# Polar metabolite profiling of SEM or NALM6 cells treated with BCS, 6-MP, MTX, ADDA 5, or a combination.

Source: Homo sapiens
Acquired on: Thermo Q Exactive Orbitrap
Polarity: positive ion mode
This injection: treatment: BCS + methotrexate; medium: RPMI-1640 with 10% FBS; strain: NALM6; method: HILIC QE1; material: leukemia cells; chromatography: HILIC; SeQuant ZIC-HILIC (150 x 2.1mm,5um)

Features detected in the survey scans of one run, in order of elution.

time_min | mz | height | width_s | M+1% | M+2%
6.66 | 307.039 | 1.4e5 | 8 | - | -
6.66 | 410.373 | 1.3e5 | 50 | - | -
6.66 | 352.321 | 1.3e5 | 66 | - | -
6.66 | 378.169 | 1.2e5 | 82 | - | -
6.66 | 147.091 | 1.1e5 | 22 | - | -
6.69 | 518.256 | 5.9e5 | 39 | 36 | -
6.69 | 292.113 | 3.8e5 | 8 | - | -
6.69 | 199.107 | 2.3e5 | 18 | - | -
6.69 | 332.061 | 1.6e5 | 34 | - | -
6.69 | 428.384 | 1.5e5 | 51 | - | -
6.69 | 202.180 | 1.4e5 | 61 | - | -
6.69 | 735.571 | 1.3e5 | 50 | - | -
6.69 | 121.076 | 1.1e5 | 13 | - | -
6.69 | 357.140 | 1.1e5 | 22 | - | -
6.69 | 380.090 | 1.0e5 | 23 | - | -
6.69 | 172.133 | 9.9e4 | 18 | - | -
6.69 | 285.108 | 9.5e4 | 13 | - | -
6.69 | 313.066 | 7.4e4 | 6 | - | -
6.72 | 138.038 | 3.5e5 | 16 | - | -
6.72 | 349.087 | 2.4e5 | 10 | - | -
6.72 | 279.118 | 2.2e5 | 34 | - | -
6.72 | 203.055 | 2.0e5 | 14 | - | -
6.72 | 308.097 | 1.5e5 | 55 | - | -
6.72 | 124.074 | 1.4e5 | 10 | - | -
6.72 | 371.108 | 1.4e5 | 29 | - | -
6.72 | 548.228 | 1.2e5 | 21 | - | -
6.72 | 228.232 | 1.1e5 | 64 | - | -
6.72 | 185.044 | 9.9e4 | 8 | - | -
6.74 | 318.079 | 2.6e5 | 27 | - | -
6.74 | 405.133 | 1.1e5 | 18 | - | -
6.74 | 186.052 | 1.1e5 | 14 | - | -
6.74 | 381.171 | 7.8e4 | 26 | - | -
6.80 | 178.071 | 8.5e5 | 21 | - | -
6.80 | 243.097 | 5.7e5 | 21 | - | -
6.80 | 160.060 | 2.8e5 | 35 | - | -
6.80 | 204.063 | 1.7e5 | 14 | - | -
6.80 | 102.091 | 9.8e4 | 16 | - | -
6.80 | 374.362 | 8.6e4 | 13 | - | -
6.82 | 319.005 | 8.5e5 | 18 | - | -
6.82 | 269.039 | 7.3e5 | 16 | - | -
6.82 | 121.039 | 6.3e5 | 18 | - | -
6.82 | 139.074 | 3.9e5 | 11 | - | -
6.82 | 89.034 | 2.7e5 | 19 | - | -
6.82 | 305.001 | 2.0e5 | 8 | - | -
6.82 | 320.097 | 1.7e5 | 31 | - | -
6.82 | 173.021 | 1.7e5 | 16 | - | -
6.82 | 216.050 | 1.7e5 | 29 | - | -
6.82 | 332.075 | 1.6e5 | 18 | - | -
6.82 | 267.083 | 1.5e5 | 53 | - | -
6.82 | 368.108 | 1.4e5 | 35 | - | -
6.82 | 322.113 | 1.4e5 | 45 | - | -
6.82 | 318.093 | 1.3e5 | 13 | - | -
6.82 | 356.167 | 1.3e5 | 42 | - | -
6.82 | 354.227 | 1.1e5 | 48 | - | -
6.82 | 243.047 | 1.1e5 | 11 | - | -
6.82 | 811.602 | 9.7e4 | 18 | - | -
6.82 | 226.071 | 9.7e4 | 11 | - | -
6.82 | 97.039 | 9.6e4 | 21 | - | -
6.82 | 214.032 | 8.0e4 | 6 | - | -
6.85 | 187.071 | 9.0e5 | 19 | - | -
6.85 | 358.124 | 4.5e5 | 42 | - | -
6.85 | 252.107 | 3.5e5 | 66 | - | -
6.85 | 315.081 | 2.4e5 | 47 | - | -
6.85 | 149.034 | 2.0e5 | 21 | - | -
6.85 | 109.039 | 1.9e5 | 21 | - | -
6.85 | 98.984 | 1.5e5 | 10 | - | -
6.85 | 240.050 | 1.1e5 | 68 | - | -
6.85 | 680.479 | 1.1e5 | 32 | - | -
6.85 | 364.123 | 1.0e5 | 35 | - | -
6.85 | 330.336 | 1.0e5 | 71 | - | -
6.85 | 185.111 | 9.3e4 | 26 | - | -
6.88 | 173.055 | 8.6e5 | 59 | - | -
6.88 | 122.081 | 8.5e5 | 14 | - | -
6.88 | 266.087 | 4.9e5 | 84 | - | -
6.88 | 168.076 | 4.6e5 | 50 | - | -
6.88 | 159.076 | 3.1e5 | 22 | - | -
6.88 | 395.054 | 2.3e5 | 14 | - | -
6.88 | 150.066 | 2.3e5 | 16 | - | -
6.88 | 463.119 | 2.1e5 | 23 | - | -
6.88 | 407.021 | 2.0e5 | 37 | - | -
6.88 | 298.093 | 1.8e5 | 21 | - | -
6.88 | 353.043 | 1.7e5 | 18 | - | -
6.88 | 171.040 | 1.6e5 | 101 | - | -
6.88 | 338.157 | 1.3e5 | 69 | - | -
6.88 | 334.113 | 1.2e5 | 48 | - | -
6.88 | 375.103 | 1.1e5 | 10 | - | -
6.88 | 340.113 | 1.0e5 | 24 | - | -
6.88 | 100.039 | 1.0e5 | 19 | - | -
6.88 | 160.097 | 9.9e4 | 53 | - | -
6.88 | 242.113 | 9.0e4 | 34 | - | -
6.90 | 162.076 | 9.4e5 | 42 | - | -
6.90 | 244.081 | 2.8e5 | 29 | - | -
6.90 | 167.101 | 2.1e5 | 35 | - | -
6.90 | 195.037 | 1.6e5 | 14 | - | -
6.90 | 194.117 | 1.4e5 | 39 | - | -
6.90 | 176.055 | 1.1e5 | 39 | - | -
6.90 | 211.018 | 1.1e5 | 8 | - | -
6.90 | 220.101 | 8.7e4 | 18 | - | -
6.90 | 135.101 | 7.9e4 | 16 | - | -
6.93 | 209.003 | 2.6e5 | 24 | - | -
6.93 | 181.008 | 1.2e5 | 21 | - | -
6.93 | 264.107 | 1.1e5 | 60 | - | -
6.93 | 124.039 | 1.0e5 | 21 | - | -
6.96 | 190.071 | 4.2e5 | 53 | - | -
6.96 | 264.071 | 3.0e5 | 61 | - | -
6.96 | 235.092 | 2.8e5 | 43 | - | -
6.96 | 146.081 | 1.8e5 | 21 | - | -
6.96 | 161.082 | 1.8e5 | 53 | - | -
6.96 | 292.066 | 1.5e5 | 64 | - | -
6.96 | 151.050 | 1.1e5 | 69 | - | -
6.96 | 344.097 | 7.5e4 | 31 | - | -
6.98 | 163.098 | 4.4e5 | 6 | - | -
6.98 | 156.077 | 2.7e5 | 23 | - | -
6.98 | 410.082 | 2.3e5 | 21 | - | -
6.98 | 305.134 | 1.5e5 | 18 | - | -
6.98 | 182.044 | 1.2e5 | 61 | - | -
6.98 | 99.068 | 1.2e5 | 11 | - | -
6.98 | 406.070 | 1.0e5 | 13 | - | -
6.98 | 301.048 | 9.8e4 | 8 | - | -
7.01 | 377.119 | 4.8e5 | 24 | - | -
7.07 | 172.060 | 5.9e5 | 37 | - | -
7.07 | 271.092 | 5.0e5 | 26 | - | -
7.07 | 261.072 | 2.2e5 | 21 | - | -
7.07 | 373.124 | 1.1e5 | 39 | - | -
7.07 | 291.082 | 1.1e5 | 47 | - | -
7.07 | 290.268 | 8.3e4 | 11 | - | -
7.07 | 152.070 | 7.9e4 | 31 | - | -
7.07 | 72.044 | 7.0e4 | 15 | - | -
7.09 | 124.096 | 3.6e5 | 11 | - | -
7.09 | 358.367 | 2.8e5 | 93 | - | -
7.09 | 280.102 | 2.1e5 | 72 | - | -
7.09 | 370.167 | 2.1e5 | 56 | - | -
7.09 | 237.108 | 1.5e5 | 23 | - | -
7.09 | 248.124 | 1.4e5 | 23 | - | -
7.09 | 262.103 | 1.3e5 | 24 | - | -
7.09 | 397.071 | 1.3e5 | 18 | - | -
7.09 | 513.145 | 1.2e5 | 19 | - | -
7.09 | 525.145 | 1.1e5 | 10 | - | -
7.09 | 190.107 | 1.1e5 | 35 | - | -
7.09 | 332.108 | 1.1e5 | 16 | - | -
7.09 | 345.103 | 9.5e4 | 16 | - | -
7.09 | 100.039 | 8.3e4 | 24 | - | -
7.09 | 289.053 | 8.2e4 | 15 | - | -
7.12 | 354.083 | 3.5e5 | 6 | - | -
7.12 | 326.088 | 2.9e5 | 23 | - | -
7.12 | 374.119 | 2.1e5 | 14 | - | -
7.12 | 381.053 | 2.0e5 | 26 | - | -
7.12 | 359.039 | 1.8e5 | 11 | - | -
7.12 | 217.090 | 1.7e5 | 77 | - | -
7.12 | 333.092 | 1.5e5 | 45 | - | -
7.12 | 349.076 | 1.4e5 | 24 | - | -
7.12 | 380.118 | 1.4e5 | 48 | - | -
7.12 | 286.055 | 1.2e5 | 19 | - | -
7.12 | 548.228 | 1.2e5 | 31 | - | -
7.12 | 254.077 | 1.0e5 | 19 | - | -
7.12 | 375.103 | 9.1e4 | 15 | - | -
7.12 | 204.050 | 8.6e4 | 10 | - | -
7.15 | 418.145 | 1.2e5 | 63 | - | -
7.15 | 258.080 | 9.4e4 | 16 | - | -
7.17 | 202.034 | 5.3e5 | 26 | - | -
7.17 | 88.112 | 3.0e5 | 32 | - | -
7.17 | 294.069 | 1.6e5 | 19 | - | -
7.17 | 170.117 | 8.7e4 | 21 | - | -
7.17 | 346.124 | 8.5e4 | 23 | - | -
7.17 | 102.091 | 8.4e4 | 11 | - | -
7.17 | 135.080 | 8.1e4 | 21 | - | -
7.17 | 199.144 | 7.8e4 | 18 | - | -
7.20 | 319.077 | 6.2e5 | 24 | - | -
7.20 | 319.124 | 2.5e5 | 18 | - | -
7.20 | 205.068 | 1.4e5 | 15 | - | -
7.20 | 234.077 | 1.0e5 | 21 | - | -
7.20 | 323.080 | 1.0e5 | 11 | - | -
7.20 | 206.056 | 8.6e4 | 15 | - | -
7.20 | 338.043 | 8.3e4 | 11 | - | -
7.23 | 390.114 | 7.1e5 | 16 | 21 | -
7.23 | 272.087 | 6.1e5 | 19 | - | -
7.23 | 224.066 | 3.8e5 | 16 | - | -
7.23 | 360.075 | 1.7e5 | 23 | - | -
7.23 | 228.061 | 1.6e5 | 37 | - | -
7.23 | 362.157 | 1.4e5 | 61 | - | -
7.23 | 381.038 | 1.2e5 | 18 | - | -
7.23 | 401.214 | 1.1e5 | 11 | - | -
7.23 | 138.091 | 9.1e4 | 32 | - | -
7.23 | 335.108 | 7.0e4 | 8 | - | -
7.25 | 201.050 | 7.1e4 | 15 | - | -
7.31 | 265.103 | 3.3e5 | 13 | - | -
7.31 | 349.123 | 1.7e5 | 37 | - | -
7.31 | 391.134 | 1.6e5 | 26 | - | -
7.31 | 288.071 | 1.2e5 | 52 | - | -
7.31 | 174.087 | 1.2e5 | 18 | - | -
7.31 | 234.148 | 7.6e4 | 13 | - | -
7.33 | 238.092 | 8.4e5 | 32 | 9 | -
7.33 | 124.093 | 5.9e5 | 42 | - | -
7.33 | 171.112 | 5.0e5 | 116 | - | -
7.33 | 392.118 | 3.3e5 | 32 | - | -
7.33 | 263.087 | 2.7e5 | 32 | - | -
7.33 | 214.032 | 2.1e5 | 16 | - | -
7.33 | 314.097 | 1.4e5 | 29 | - | -
7.33 | 378.102 | 1.2e5 | 47 | - | -
7.33 | 189.985 | 1.1e5 | 18 | - | -
